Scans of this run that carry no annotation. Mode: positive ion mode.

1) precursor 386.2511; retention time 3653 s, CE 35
(370.265) 41 / (369.271) 999 / (368.277) 225 / (351.332) 117 / (341.392) 27 / (274.135) 999 / (255.276) 25 / (238.048) 27 / (235.153) 21 / (232.963) 40 / (183.898) 21 / (181.091) 33 / (167.053) 24 / (113.970) 30

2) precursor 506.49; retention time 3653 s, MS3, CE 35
(447.389) 999 / (311.481) 92 / (180.964) 37

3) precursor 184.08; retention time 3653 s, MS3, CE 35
(166.211) 206 / (125.029) 621 / (85.993) 999 / (52.623) 80 / (50.675) 223

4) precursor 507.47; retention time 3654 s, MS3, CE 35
(491.916) 78 / (448.450) 999 / (447.659) 289 / (352.358) 223 / (312.036) 38

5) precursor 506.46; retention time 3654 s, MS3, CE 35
(448.314) 618 / (447.355) 999 / (323.371) 27 / (311.138) 57

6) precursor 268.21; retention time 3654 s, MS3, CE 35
(252.079) 47 / (212.083) 999 / (128.910) 56

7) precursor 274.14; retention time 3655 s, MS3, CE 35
(203.197) 28 / (189.064) 999 / (161.021) 33 / (152.118) 124 / (143.251) 23 / (138.208) 37

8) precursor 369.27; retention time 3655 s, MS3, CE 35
(351.368) 999 / (333.359) 44 / (294.615) 31 / (293.343) 20 / (197.244) 41

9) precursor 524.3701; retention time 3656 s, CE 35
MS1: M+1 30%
(506.504) 999 / (184.047) 131

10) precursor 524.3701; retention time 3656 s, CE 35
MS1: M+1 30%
(507.446) 652 / (506.473) 999 / (184.124) 210

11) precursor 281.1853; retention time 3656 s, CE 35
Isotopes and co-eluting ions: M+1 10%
(263.138) 40 / (235.134) 72 / (234.191) 999 / (201.180) 88 / (199.110) 25 / (159.013) 20

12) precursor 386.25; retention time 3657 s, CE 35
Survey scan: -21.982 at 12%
(368.156) 999 / (350.200) 54

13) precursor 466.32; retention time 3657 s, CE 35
(451.284) 61 / (449.217) 91 / (448.182) 999 / (438.315) 44 / (431.176) 35 / (430.263) 874 / (423.456) 31 / (422.316) 62 / (420.011) 41 / (412.407) 315 / (411.805) 29 / (407.173) 86 / (406.335) 80 / (405.686) 22 / (404.322) 61 / (394.360) 58 / (393.391) 30 / (373.184) 69 / (371.336) 21 / (340.173) 21 / (319.185) 44 / (304.239) 181 / (286.139) 47 / (285.017) 203 / (163.099) 38

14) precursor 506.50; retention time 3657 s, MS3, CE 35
(447.289) 999 / (311.466) 49

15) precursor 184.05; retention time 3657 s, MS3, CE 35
(165.830) 250 / (125.071) 999 / (113.871) 88 / (85.818) 862 / (60.013) 814

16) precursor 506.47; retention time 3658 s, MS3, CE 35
(448.288) 213 / (447.342) 999 / (311.314) 38 / (162.964) 39

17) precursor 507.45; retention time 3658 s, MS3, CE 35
(448.391) 999 / (447.397) 131 / (308.505) 35

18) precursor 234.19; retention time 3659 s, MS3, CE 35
(217.180) 218 / (216.104) 51 / (205.957) 89 / (202.230) 353 / (201.098) 999 / (190.775) 46 / (187.023) 28 / (177.156) 61 / (175.074) 206 / (174.043) 106 / (161.026) 337 / (160.156) 63 / (158.968) 373 / (148.976) 92 / (147.004) 68 / (140.021) 197 / (138.190) 35 / (132.922) 76 / (125.786) 80 / (125.161) 101 / (124.232) 86 / (110.062) 146 / (107.109) 42 / (100.136) 31 / (94.951) 32 / (92.971) 40 / (82.903) 39 / (80.943) 32

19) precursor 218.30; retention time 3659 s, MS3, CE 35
(201.207) 919 / (189.986) 52 / (176.289) 62 / (161.251) 80 / (147.039) 63 / (144.957) 91 / (138.079) 999 / (137.125) 645 / (136.037) 350 / (130.786) 39 / (120.978) 86 / (106.954) 128 / (98.101) 42 / (95.248) 21 / (93.090) 122 / (67.002) 40

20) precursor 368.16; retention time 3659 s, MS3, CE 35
(350.293) 999

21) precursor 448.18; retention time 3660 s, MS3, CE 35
(430.379) 999 / (412.254) 628 / (406.490) 22 / (404.399) 27 / (388.408) 126 / (373.034) 59

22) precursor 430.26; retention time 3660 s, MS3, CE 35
(412.368) 999 / (337.427) 138

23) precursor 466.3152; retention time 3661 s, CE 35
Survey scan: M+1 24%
(449.475) 51 / (448.240) 999 / (438.403) 24 / (430.274) 838 / (422.338) 24 / (412.310) 184 / (406.205) 22 / (373.393) 34 / (355.334) 21 / (304.252) 88 / (285.241) 68

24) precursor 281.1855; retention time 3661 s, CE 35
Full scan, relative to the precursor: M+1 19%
(263.128) 57 / (235.217) 80 / (234.181) 999 / (218.073) 400 / (201.105) 87 / (199.146) 22 / (152.987) 32 / (151.991) 22

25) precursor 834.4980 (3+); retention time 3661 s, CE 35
(1999.816) 120 / (1994.262) 110 / (1993.561) 514 / (1988.446) 156 / (1977.735) 453 / (1975.589) 197 / (1973.878) 999 / (1966.071) 314 / (1963.645) 375 / (1957.115) 206 / (1953.074) 992 / (1939.561) 503 / (1928.905) 174 / (1897.185) 335 / (1867.310) 366 / (1842.986) 110 / (1165.504) 152 / (1164.507) 570 / (1107.663) 287 / (1014.969) 181 / (986.169) 200 / (873.230) 165 / (810.460) 154 / (809.696) 411 / (776.792) 774 / (772.043) 277 / (738.874) 171 / (655.053) 184

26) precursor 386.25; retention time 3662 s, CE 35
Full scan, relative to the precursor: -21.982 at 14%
(368.172) 999 / (350.214) 45

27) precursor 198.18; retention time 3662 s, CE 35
(185.900) 149 / (181.131) 147 / (179.954) 629 / (170.049) 99 / (167.948) 116 / (162.931) 125 / (156.138) 177 / (152.027) 348 / (142.063) 128 / (141.146) 104 / (139.035) 104 / (135.067) 171 / (128.019) 499 / (125.079) 282 / (121.050) 630 / (113.994) 364 / (111.008) 270 / (109.094) 463 / (106.928) 546 / (99.965) 292 / (96.969) 999 / (94.863) 250 / (92.923) 452 / (86.029) 170 / (82.959) 981 / (80.942) 212 / (68.963) 381 / (66.961) 109

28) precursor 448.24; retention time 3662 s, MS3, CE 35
(431.283) 21 / (430.330) 999 / (412.361) 420 / (385.501) 30 / (373.387) 54 / (337.135) 29 / (271.163) 32

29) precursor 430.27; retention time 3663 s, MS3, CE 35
(412.255) 999 / (337.339) 120

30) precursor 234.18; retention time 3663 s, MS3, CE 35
(217.157) 258 / (202.265) 114 / (201.162) 999 / (185.345) 193 / (177.944) 79 / (176.846) 73 / (175.281) 97 / (174.277) 44 / (171.062) 55 / (164.173) 56 / (161.039) 288 / (159.022) 789 / (156.922) 62 / (140.122) 588 / (138.262) 87 / (136.215) 50 / (123.782) 164 / (122.308) 33 / (117.042) 77 / (114.466) 96 / (109.953) 481 / (106.986) 98 / (98.011) 33 / (94.858) 49 / (93.330) 32 / (90.897) 89 / (78.922) 314 / (67.618) 33

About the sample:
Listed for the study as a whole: food metagenome, blank sample
Mass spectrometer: LTQ-FT (Thermo Fisher Scientific)
Sample: food: Pork sausage Vienna; organism: food metagenome
Dataset: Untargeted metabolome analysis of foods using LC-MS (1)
